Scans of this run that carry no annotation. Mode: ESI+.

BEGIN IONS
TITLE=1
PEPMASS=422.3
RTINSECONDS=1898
171.1 54
215.1 100
279.6 54
280.1 53
308.9 54
313.3 49
339.2 70
371.3 48
393.1 48
398.7 51
END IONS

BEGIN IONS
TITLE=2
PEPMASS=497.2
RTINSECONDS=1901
121.0 100
165.6 68
278.0 58
371.3 61
371.8 67
372.8 62
441.8 57
457.2 79
465.8 61
467.2 67
END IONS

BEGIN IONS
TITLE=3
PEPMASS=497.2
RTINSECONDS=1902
136.9 58
137.1 66
361.3 63
380.3 56
425.6 79
428.1 58
441.2 60
445.7 63
450.8 57
457.2 100
END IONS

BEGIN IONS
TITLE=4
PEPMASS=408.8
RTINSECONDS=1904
166.1 61
208.5 58
241.1 63
243.6 71
288.7 65
295.2 63
319.2 100
373.8 60
376.4 62
385.8 71
END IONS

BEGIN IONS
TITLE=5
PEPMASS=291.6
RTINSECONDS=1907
138.5 30
140.5 15
148.5 18
157.5 19
166.5 12
184.1 28
254.6 12
270.6 12
291.6 100
291.8 17
END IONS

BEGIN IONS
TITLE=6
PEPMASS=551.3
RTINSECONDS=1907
104.1 41
219.2 31
270.3 30
271.3 38
537.5 31
542.3 25
548.3 37
548.5 100
549.5 57
551.3 58
END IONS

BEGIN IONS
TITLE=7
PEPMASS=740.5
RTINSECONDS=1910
105.1 46
125.0 46
203.0 72
279.6 53
280.1 47
313.3 79
572.3 50
599.5 100
601.5 62
738.5 55
END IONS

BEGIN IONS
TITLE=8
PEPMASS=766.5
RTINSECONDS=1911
119.1 27
184.1 44
186.1 25
198.1 25
623.5 100
625.5 35
627.5 27
764.5 54
766.5 30
766.6 29
END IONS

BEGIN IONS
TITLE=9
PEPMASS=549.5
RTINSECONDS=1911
219.2 87
257.7 40
270.3 62
363.3 57
374.4 42
442.3 52
499.0 45
509.8 42
546.3 50
549.5 100
END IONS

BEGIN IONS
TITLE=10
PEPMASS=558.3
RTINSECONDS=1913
67.0 43
282.3 43
321.2 42
371.3 42
445.0 55
454.8 46
473.8 44
480.3 100
481.3 69
529.7 49
END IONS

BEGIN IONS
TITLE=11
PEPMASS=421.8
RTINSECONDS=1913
155.4 98
168.5 92
259.8 89
263.6 92
346.0 88
374.6 100
380.8 94
399.8 100
399.8 100
400.3 88
END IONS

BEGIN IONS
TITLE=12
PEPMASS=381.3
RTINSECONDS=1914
165.1 19
171.1 44
173.1 17
185.4 17
290.6 17
292.2 20
331.8 19
335.6 20
336.1 18
381.3 100
END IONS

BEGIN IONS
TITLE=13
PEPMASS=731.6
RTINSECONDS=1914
184.1 100
185.1 23
216.2 13
294.3 12
358.9 12
365.1 13
483.2 12
488.8 15
731.5 22
731.6 21
END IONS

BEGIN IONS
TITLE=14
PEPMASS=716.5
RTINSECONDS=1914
123.1 30
184.1 43
264.3 82
265.3 31
282.3 38
491.7 29
536.5 39
537.5 29
575.5 31
698.6 100
END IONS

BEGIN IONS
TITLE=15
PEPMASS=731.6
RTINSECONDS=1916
57.0 17
164.3 17
184.1 100
422.8 18
589.6 24
598.2 22
627.5 21
683.1 17
730.0 17
731.6 23
END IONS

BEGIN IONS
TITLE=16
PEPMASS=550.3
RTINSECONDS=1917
219.0 57
280.7 45
347.2 45
431.8 48
462.3 47
519.0 48
547.2 48
548.3 75
550.3 100
550.5 52
END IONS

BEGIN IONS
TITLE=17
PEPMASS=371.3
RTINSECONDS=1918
68.5 29
95.8 32
152.0 29
183.1 33
232.6 30
247.5 30
268.3 29
301.7 36
367.6 31
371.3 100
END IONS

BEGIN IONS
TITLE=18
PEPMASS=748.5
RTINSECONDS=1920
118.7 41
159.1 32
184.1 97
279.3 32
352.9 31
385.3 40
390.3 34
606.6 44
746.6 37
748.6 100
END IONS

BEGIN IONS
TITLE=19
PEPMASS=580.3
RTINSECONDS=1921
148.0 85
181.0 38
184.1 40
269.5 41
338.3 39
415.2 41
422.3 41
504.3 56
520.7 52
580.3 100
END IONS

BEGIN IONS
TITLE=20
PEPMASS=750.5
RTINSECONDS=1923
170.2 37
184.1 37
267.3 35
385.3 100
386.3 37
387.3 36
649.5 35
682.8 39
750.5 54
750.5 39
END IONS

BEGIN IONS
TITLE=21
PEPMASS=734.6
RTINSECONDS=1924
184.1 100
185.1 32
405.8 27
446.2 25
496.3 29
597.5 25
683.2 25
732.5 43
732.6 27
734.6 44
END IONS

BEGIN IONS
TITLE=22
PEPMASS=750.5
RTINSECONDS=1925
149.1 38
184.1 100
299.0 47
361.3 38
364.3 42
387.3 70
480.8 38
607.5 41
648.9 36
750.5 47
END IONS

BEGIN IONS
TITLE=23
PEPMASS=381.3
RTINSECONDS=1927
291.0 32
300.4 35
335.6 32
337.6 32
337.7 32
358.6 52
371.3 40
372.3 30
372.8 31
381.3 100
END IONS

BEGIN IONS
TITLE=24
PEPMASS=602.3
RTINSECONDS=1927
251.1 50
371.8 54
389.7 46
391.1 44
521.3 51
542.3 93
543.3 67
577.1 50
602.3 100
602.5 48
END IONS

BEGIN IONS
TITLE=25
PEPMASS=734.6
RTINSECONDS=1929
62.6 32
97.8 39
184.1 100
285.3 33
677.7 35
699.4 32
730.6 30
732.5 38
732.6 74
734.6 97
END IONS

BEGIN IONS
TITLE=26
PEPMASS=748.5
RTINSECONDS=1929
158.1 49
184.1 68
385.3 100
560.3 52
587.8 48
623.5 45
744.5 59
746.5 56
746.6 71
748.5 80
END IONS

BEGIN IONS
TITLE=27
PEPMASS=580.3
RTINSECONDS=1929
136.8 30
148.0 100
160.1 28
265.5 28
299.1 36
387.5 30
412.8 39
415.2 28
578.4 41
580.3 60
END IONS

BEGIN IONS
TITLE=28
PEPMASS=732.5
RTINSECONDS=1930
48.8 17
184.1 100
186.1 13
225.0 14
243.0 15
652.7 17
725.6 14
732.6 15
732.6 19
732.6 14
END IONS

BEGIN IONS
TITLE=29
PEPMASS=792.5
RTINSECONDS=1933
103.1 38
184.1 100
437.2 46
628.7 42
649.5 56
650.5 39
693.2 41
788.6 52
790.5 66
792.6 42
END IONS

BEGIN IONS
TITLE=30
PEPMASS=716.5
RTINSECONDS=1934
184.1 67
253.3 43
264.3 100
467.3 40
536.5 72
541.4 40
698.6 81
699.5 42
699.6 44
716.6 44
END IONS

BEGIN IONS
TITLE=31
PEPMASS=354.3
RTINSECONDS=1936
49.5 28
50.1 28
184.1 100
185.1 37
264.3 55
265.3 38
313.3 28
325.6 28
331.3 36
343.3 29
END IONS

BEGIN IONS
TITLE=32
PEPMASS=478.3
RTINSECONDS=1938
194.5 41
293.3 42
306.3 64
337.3 100
413.8 52
433.3 46
435.1 42
443.8 46
455.7 46
478.3 74
END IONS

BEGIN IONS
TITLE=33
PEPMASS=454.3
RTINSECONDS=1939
272.0 34
313.3 100
313.9 34
314.9 34
341.2 34
394.8 40
406.0 37
413.2 41
413.7 42
454.3 46
END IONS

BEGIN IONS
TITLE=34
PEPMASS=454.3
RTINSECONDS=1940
111.9 15
136.1 15
297.6 15
313.3 100
315.3 16
381.1 15
401.7 16
411.2 15
419.3 19
422.8 17
END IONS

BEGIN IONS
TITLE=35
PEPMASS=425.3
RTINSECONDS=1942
137.1 41
155.0 49
321.2 43
345.2 43
360.8 53
371.2 48
385.3 43
409.8 45
423.8 43
425.3 100
END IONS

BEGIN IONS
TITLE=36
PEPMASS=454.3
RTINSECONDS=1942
282.3 6
313.3 100
313.3 11
314.3 15
315.3 14
413.2 7
419.8 7
428.2 7
433.8 7
454.3 9
END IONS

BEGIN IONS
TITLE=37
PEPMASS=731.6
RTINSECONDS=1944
69.7 20
153.1 19
184.1 100
185.1 24
506.1 18
514.3 16
608.0 16
682.3 16
695.4 16
731.7 37
END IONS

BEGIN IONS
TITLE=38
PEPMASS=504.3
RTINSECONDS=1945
63.3 55
125.0 65
184.1 100
227.1 53
325.3 54
371.7 62
378.8 63
411.9 52
438.2 51
502.2 60
END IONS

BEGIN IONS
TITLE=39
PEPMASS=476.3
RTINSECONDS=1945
95.1 24
164.0 38
264.6 27
306.2 24
313.3 34
326.8 22
366.0 23
391.8 22
474.3 26
476.3 100
END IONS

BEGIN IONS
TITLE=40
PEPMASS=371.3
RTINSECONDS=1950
162.9 38
164.9 40
261.6 40
284.6 41
326.4 37
341.6 38
349.2 49
352.6 49
356.9 44
371.3 100
END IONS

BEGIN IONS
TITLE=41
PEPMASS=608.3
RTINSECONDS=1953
173.2 31
181.3 40
184.1 46
244.2 35
433.4 36
496.3 38
518.3 33
527.8 35
608.3 100
608.4 30
END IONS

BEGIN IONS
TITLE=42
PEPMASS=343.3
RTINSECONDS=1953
170.1 39
184.1 100
222.1 31
243.7 35
260.9 30
265.3 49
268.1 29
289.1 33
290.1 31
307.9 41
END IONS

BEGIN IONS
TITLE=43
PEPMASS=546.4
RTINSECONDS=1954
103.1 12
184.1 100
184.1 11
186.1 17
314.8 12
412.6 11
462.3 12
491.9 10
496.3 13
546.4 38
END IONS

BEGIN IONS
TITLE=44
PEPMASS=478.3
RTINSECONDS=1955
176.1 55
339.3 85
380.8 61
381.2 63
418.2 55
431.8 60
476.3 100
478.3 74
478.3 55
478.5 57
END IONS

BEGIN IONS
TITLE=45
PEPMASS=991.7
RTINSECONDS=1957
184.1 100
185.1 41
448.1 49
474.6 35
496.3 81
496.4 42
497.4 57
787.5 41
931.4 37
991.7 47
END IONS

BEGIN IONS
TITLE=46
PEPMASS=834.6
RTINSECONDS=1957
130.5 44
184.1 100
325.2 47
343.2 47
603.5 45
650.5 89
651.3 43
832.6 58
834.6 49
834.6 66
END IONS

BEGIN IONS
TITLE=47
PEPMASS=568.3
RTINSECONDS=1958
49.7 46
108.2 54
147.0 53
184.1 100
282.3 83
402.8 51
509.8 45
566.3 46
566.8 47
568.3 98
END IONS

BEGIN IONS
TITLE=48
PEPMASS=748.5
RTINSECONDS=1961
117.1 35
184.1 100
385.3 66
589.8 52
601.9 38
657.4 40
683.1 39
705.3 37
745.6 38
748.5 44
END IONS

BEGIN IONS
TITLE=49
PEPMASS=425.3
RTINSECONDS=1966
202.5 44
300.2 46
339.2 54
345.2 100
357.7 58
363.2 63
374.2 50
391.7 54
422.4 62
425.3 46
END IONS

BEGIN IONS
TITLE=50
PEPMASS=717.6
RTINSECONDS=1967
184.1 37
264.1 37
264.3 100
282.3 39
519.5 46
536.5 31
575.5 63
576.5 38
633.9 32
698.6 94
END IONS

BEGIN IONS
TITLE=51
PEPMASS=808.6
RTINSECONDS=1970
147.0 22
184.1 100
603.5 20
623.5 22
625.5 20
626.5 17
626.6 23
750.5 19
806.5 34
808.6 35
END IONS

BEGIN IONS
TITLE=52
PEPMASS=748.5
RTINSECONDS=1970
184.1 100
257.1 25
333.6 27
484.3 25
578.5 28
631.4 28
662.3 25
708.0 25
746.5 29
746.5 34
END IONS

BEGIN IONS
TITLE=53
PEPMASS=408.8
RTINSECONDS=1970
104.1 62
184.1 64
240.8 65
313.2 82
335.2 75
353.3 67
371.3 97
378.8 68
391.2 67
407.2 100
END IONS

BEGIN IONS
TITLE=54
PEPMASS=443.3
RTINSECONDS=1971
135.1 16
137.1 18
193.1 16
254.2 19
270.6 18
273.5 16
293.6 16
334.1 16
393.1 18
443.3 100
END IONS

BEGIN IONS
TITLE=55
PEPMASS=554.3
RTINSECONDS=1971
107.1 26
204.0 25
226.0 26
265.3 37
413.3 100
413.3 40
414.3 43
430.1 26
496.0 27
538.5 27
END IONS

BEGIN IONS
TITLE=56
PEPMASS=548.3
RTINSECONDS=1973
184.1 100
255.1 42
367.3 32
422.8 36
461.2 40
517.5 39
523.7 36
541.7 36
546.4 83
548.3 88
END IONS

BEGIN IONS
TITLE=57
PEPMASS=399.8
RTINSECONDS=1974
154.3 62
311.2 84
313.2 57
322.2 65
339.2 75
376.2 56
377.8 72
379.9 57
380.3 54
399.8 100
END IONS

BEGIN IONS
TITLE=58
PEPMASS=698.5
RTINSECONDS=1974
125.0 19
182.1 16
183.5 15
184.1 100
299.1 16
310.1 17
337.3 14
351.3 14
687.3 15
695.4 22
END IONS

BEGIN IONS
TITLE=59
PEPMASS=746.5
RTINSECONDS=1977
164.0 30
184.1 100
385.3 42
453.2 32
454.8 28
601.5 36
641.5 29
744.6 44
746.5 35
746.6 42
END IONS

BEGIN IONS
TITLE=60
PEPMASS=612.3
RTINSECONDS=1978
137.1 24
148.7 31
197.1 26
323.1 23
339.3 100
517.1 24
550.9 23
567.8 23
576.3 26
612.4 62
END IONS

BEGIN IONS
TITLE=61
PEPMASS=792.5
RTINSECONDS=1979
184.1 58
553.5 46
638.8 48
649.5 57
651.5 55
788.6 62
789.5 79
789.7 77
790.5 100
792.6 56
END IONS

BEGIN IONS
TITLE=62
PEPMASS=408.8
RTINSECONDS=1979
137.1 66
168.6 65
184.1 64
240.0 65
319.2 93
321.4 64
337.2 73
339.2 73
343.2 100
371.8 71
END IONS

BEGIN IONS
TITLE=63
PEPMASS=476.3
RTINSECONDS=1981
122.0 29
177.1 29
297.2 27
299.1 26
313.3 66
324.1 27
412.2 26
433.2 58
433.3 26
476.3 100
END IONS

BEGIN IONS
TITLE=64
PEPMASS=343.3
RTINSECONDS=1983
78.1 42
184.1 100
258.6 38
268.6 39
291.1 36
322.3 46
323.7 37
327.9 45
332.7 38
343.3 38
END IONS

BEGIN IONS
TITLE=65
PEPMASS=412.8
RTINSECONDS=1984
239.6 30
264.3 30
321.2 48
339.2 100
340.2 50
341.3 34
357.2 50
365.2 31
371.3 37
371.5 29
END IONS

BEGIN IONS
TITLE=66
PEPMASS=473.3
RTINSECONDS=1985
195.0 21
313.3 37
314.3 21
415.2 31
418.9 18
431.3 15
433.2 100
434.2 18
458.3 14
473.3 20
END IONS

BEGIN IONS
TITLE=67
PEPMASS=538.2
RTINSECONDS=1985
136.9 55
193.0 52
229.0 53
371.3 56
431.2 82
449.2 78
467.2 64
492.2 100
492.7 45
510.3 92
END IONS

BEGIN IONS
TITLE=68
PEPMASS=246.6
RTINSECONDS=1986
118.8 37
136.9 100
154.1 38
193.1 42
194.1 77
203.1 38
212.1 91
214.6 37
223.6 49
223.9 37
END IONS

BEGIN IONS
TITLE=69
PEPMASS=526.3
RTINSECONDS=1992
134.7 29
341.3 71
342.3 45
387.3 65
388.3 31
389.3 100
421.3 33
422.3 32
422.3 34
526.3 40
END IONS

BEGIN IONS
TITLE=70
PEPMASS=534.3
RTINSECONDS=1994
104.1 35
184.1 42
390.3 57
449.2 37
483.2 42
490.3 30
492.2 49
496.3 36
513.3 46
534.3 100
END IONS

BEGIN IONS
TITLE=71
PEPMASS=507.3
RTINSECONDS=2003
170.6 43
247.0 54
279.0 44
291.2 46
481.3 43
486.3 42
492.5 54
496.3 100
497.3 84
507.3 100
END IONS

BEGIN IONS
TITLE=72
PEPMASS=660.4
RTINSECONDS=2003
69.2 34
104.1 90
376.9 29
441.8 29
452.2 36
459.3 43
518.3 100
524.3 31
574.3 31
660.4 57
END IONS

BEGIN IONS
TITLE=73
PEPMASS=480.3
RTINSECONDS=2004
172.0 8
221.6 9
276.6 8
339.3 100
340.3 31
356.9 9
415.3 10
449.1 9
458.3 9
463.3 8
END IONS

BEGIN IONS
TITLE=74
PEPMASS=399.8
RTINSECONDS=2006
138.5 40
177.0 36
244.6 36
264.3 36
313.2 47
321.2 42
339.2 100
354.1 36
377.8 60
379.3 80
END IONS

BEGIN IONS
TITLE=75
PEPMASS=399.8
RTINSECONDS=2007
295.2 46
310.2 44
319.2 44
321.2 40
337.2 45
339.2 100
367.2 36
377.8 57
380.3 42
399.8 68
END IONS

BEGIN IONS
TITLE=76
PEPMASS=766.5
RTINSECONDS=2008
165.0 25
184.1 52
514.9 25
623.5 100
624.5 81
625.5 55
762.6 25
764.1 26
764.5 67
766.5 64
END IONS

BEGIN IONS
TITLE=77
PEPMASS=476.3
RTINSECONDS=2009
60.6 16
109.1 16
154.9 15
281.2 16
308.3 25
339.3 100
405.7 15
414.8 17
415.2 22
476.3 21
END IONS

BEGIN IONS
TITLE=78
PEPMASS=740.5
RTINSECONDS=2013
184.1 38
313.3 40
587.1 36
599.5 50
600.5 52
601.5 63
602.5 100
738.4 44
738.5 93
740.5 59
END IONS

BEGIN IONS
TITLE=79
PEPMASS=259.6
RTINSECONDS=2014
80.4 40
136.9 100
154.9 69
166.0 38
190.1 40
193.0 41
217.2 43
229.0 46
233.2 44
236.2 41
END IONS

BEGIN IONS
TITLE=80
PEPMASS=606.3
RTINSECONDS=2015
193.0 27
240.1 27
354.3 29
475.2 26
485.3 27
501.3 27
518.9 29
530.3 32
540.8 27
606.3 100
END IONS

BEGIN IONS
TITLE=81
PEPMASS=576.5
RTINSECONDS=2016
202.0 49
214.0 50
219.2 64
298.3 59
413.5 45
421.3 45
521.8 52
522.4 50
576.2 61
576.5 100
END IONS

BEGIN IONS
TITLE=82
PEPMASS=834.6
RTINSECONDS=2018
104.1 48
184.1 80
270.0 42
307.7 41
524.3 50
769.8 46
831.7 42
832.4 47
832.6 55
834.6 100
END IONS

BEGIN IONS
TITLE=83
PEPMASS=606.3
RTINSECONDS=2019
105.1 44
122.1 52
230.0 44
331.6 53
339.3 76
367.6 48
383.5 44
427.3 57
560.3 50
606.3 100
END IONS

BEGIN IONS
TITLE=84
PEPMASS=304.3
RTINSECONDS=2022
113.5 19
138.5 58
154.9 23
158.0 20
240.1 27
272.7 20
281.2 100
283.8 21
290.2 29
304.3 71
END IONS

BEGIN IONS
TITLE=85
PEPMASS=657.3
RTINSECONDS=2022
184.1 60
247.9 34
299.1 100
341.3 33
371.2 74
372.2 39
504.3 47
520.3 33
522.3 43
541.3 50
END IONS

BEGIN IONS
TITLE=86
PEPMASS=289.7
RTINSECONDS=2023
125.0 42
138.5 44
165.0 45
198.1 41
240.1 100
242.1 47
267.7 40
271.6 41
276.6 67
280.7 70
END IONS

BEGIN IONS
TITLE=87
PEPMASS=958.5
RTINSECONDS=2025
147.0 27
339.3 23
339.3 13
485.3 61
486.3 19
510.8 14
522.4 22
544.3 100
545.3 29
546.4 22
END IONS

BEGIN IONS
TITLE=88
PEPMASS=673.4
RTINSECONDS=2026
147.0 59
226.0 37
309.2 46
513.7 35
528.2 35
544.3 100
628.3 46
629.3 41
671.3 44
673.5 70
END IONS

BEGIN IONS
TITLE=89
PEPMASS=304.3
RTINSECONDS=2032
129.5 53
167.0 55
173.0 41
281.2 83
281.7 72
290.2 38
291.7 48
292.8 45
304.2 63
304.3 100
END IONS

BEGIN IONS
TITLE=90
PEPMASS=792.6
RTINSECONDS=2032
184.1 100
339.3 40
522.4 46
542.5 47
649.5 40
650.5 83
651.6 53
652.6 37
788.6 54
792.6 62
END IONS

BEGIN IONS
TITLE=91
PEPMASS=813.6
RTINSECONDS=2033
125.0 9
184.1 100
652.4 8
710.7 7
748.3 7
765.2 7
810.6 14
811.6 14
813.6 9
813.7 13
END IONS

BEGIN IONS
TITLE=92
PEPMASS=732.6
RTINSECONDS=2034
80.1 12
90.4 11
101.5 13
115.2 10
143.3 10
184.1 100
631.1 13
652.4 10
658.5 10
732.6 15
END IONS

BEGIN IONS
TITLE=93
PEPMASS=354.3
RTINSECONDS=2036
97.6 21
183.3 24
184.1 100
185.1 22
211.0 22
264.3 69
265.3 52
331.3 21
331.3 28
332.3 21
END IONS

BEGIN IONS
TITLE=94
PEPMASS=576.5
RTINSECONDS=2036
184.1 37
212.4 28
255.3 27
275.1 27
282.3 30
400.9 37
426.8 35
519.7 39
520.3 36
576.5 100
END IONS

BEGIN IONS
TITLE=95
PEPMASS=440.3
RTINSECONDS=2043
240.0 36
271.2 31
299.3 34
300.3 33
379.3 32
392.6 33
397.3 43
402.7 32
408.6 33
440.3 100
END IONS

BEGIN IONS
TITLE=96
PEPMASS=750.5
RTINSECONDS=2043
184.1 64
204.2 45
345.2 43
361.3 100
364.3 46
385.3 44
485.3 44
607.5 49
748.5 57
750.6 75
END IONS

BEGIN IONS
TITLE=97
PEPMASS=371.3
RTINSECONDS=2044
138.5 34
187.6 35
199.0 31
226.0 34
255.9 33
264.3 32
269.3 31
330.7 34
371.3 100
371.4 35
END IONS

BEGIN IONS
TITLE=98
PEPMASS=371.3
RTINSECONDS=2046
134.1 83
163.9 59
268.3 100
283.1 60
284.6 87
290.3 80
315.7 81
345.8 75
369.4 69
371.3 64
END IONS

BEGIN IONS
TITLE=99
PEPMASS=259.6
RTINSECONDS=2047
118.9 100
123.0 52
136.9 94
137.1 49
173.0 68
180.0 52
211.0 58
218.9 53
229.0 82
249.1 52
END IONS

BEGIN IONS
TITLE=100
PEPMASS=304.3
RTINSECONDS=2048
95.1 30
107.1 30
145.0 32
146.0 28
166.5 33
212.2 32
260.8 33
292.2 36
304.2 32
304.3 100
END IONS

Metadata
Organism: Mus musculus
Instrument: maXis
Material: intestine
Data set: Autism MIA mouse model 20140808
